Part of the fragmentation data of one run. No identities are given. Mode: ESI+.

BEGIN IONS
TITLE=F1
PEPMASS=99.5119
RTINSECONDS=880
78.9994 7
88.0041 50
89.0019 16
97.0084 100
98.0067 16
END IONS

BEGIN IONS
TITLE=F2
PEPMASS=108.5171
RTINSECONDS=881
85.0510 10
87.0016 21
89.9505 14
90.9025 12
96.0092 100
97.0113 80
98.0137 99
98.9510 21
104.0157 14
106.0152 17
END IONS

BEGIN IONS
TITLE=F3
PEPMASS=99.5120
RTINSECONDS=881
74.9368 5
78.9961 8
87.0038 9
88.0041 38
97.0092 100
98.0068 26
END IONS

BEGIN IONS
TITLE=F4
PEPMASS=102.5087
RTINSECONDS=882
79.0199 23
88.0223 100
91.0018 55
91.1131 9
91.9978 8
97.0280 37
99.0054 18
100.0046 12
END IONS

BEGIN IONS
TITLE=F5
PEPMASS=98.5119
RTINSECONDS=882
77.9959 5
79.0015 4
86.0039 10
87.0048 100
88.0036 12
89.9653 5
95.0136 5
96.0097 89
97.0095 57
END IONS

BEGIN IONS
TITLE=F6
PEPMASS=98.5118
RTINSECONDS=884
77.9977 4
87.0041 100
96.0099 78
97.0072 10
END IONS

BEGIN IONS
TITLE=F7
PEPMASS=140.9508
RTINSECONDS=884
74.9480 7
89.9392 9
90.9479 6
98.9738 29
108.0208 4
116.9845 12
118.9407 6
131.9733 4
134.9983 16
140.9512 100
END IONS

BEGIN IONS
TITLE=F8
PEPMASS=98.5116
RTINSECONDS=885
77.9983 6
87.0035 100
88.0033 6
90.9469 9
95.0082 4
96.0091 54
97.0111 17
END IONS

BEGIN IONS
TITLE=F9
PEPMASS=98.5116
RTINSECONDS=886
87.0033 87
88.0043 6
90.9473 5
96.0084 100
97.0100 18
END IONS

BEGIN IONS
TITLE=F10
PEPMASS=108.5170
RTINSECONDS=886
78.0028 5
86.0076 7
87.0037 100
95.0119 8
96.0087 28
105.0164 8
END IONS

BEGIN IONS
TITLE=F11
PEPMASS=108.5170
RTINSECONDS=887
77.9974 17
86.0060 15
87.0035 100
95.0074 9
96.0095 65
97.0278 18
98.0133 19
105.0151 10
106.0147 13
106.0326 23
END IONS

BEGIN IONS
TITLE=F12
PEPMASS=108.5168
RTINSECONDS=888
86.0050 12
87.0031 100
96.0086 55
97.0284 12
99.0098 7
99.9464 5
105.0127 19
106.0355 4
END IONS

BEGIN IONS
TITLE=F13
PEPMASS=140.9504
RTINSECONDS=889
98.9762 37
100.9395 14
107.0185 11
114.9646 8
117.0440 13
128.9636 19
129.9595 9
130.9672 14
131.9730 13
140.9505 100
END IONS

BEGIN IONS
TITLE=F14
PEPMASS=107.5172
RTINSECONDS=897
77.9984 17
86.0052 6
87.0047 100
88.9523 4
90.9022 5
90.9497 12
95.0130 4
96.0096 22
97.9498 5
99.9465 23
END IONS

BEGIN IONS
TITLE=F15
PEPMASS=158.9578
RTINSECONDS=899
84.9625 20
90.9463 100
108.9554 18
113.9627 21
116.9723 16
128.9495 24
135.9463 23
136.9545 25
146.9613 39
150.9681 23
END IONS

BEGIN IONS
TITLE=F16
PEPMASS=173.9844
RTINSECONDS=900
90.9485 23
116.9876 34
125.9622 32
130.9635 23
132.9594 100
140.9485 44
148.9612 23
150.9683 99
155.9743 35
173.9848 23
END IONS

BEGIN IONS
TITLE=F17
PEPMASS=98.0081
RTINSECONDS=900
77.9978 9
86.0006 14
87.0046 100
88.0027 8
88.9517 6
90.9462 22
95.9948 10
96.0101 29
END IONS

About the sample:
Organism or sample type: Citrus medica
Mass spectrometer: maXis 4G
Study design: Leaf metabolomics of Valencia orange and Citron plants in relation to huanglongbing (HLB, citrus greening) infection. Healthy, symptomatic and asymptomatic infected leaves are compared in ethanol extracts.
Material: leaf
Extract: ethanol
Strain: Citron
Dataset: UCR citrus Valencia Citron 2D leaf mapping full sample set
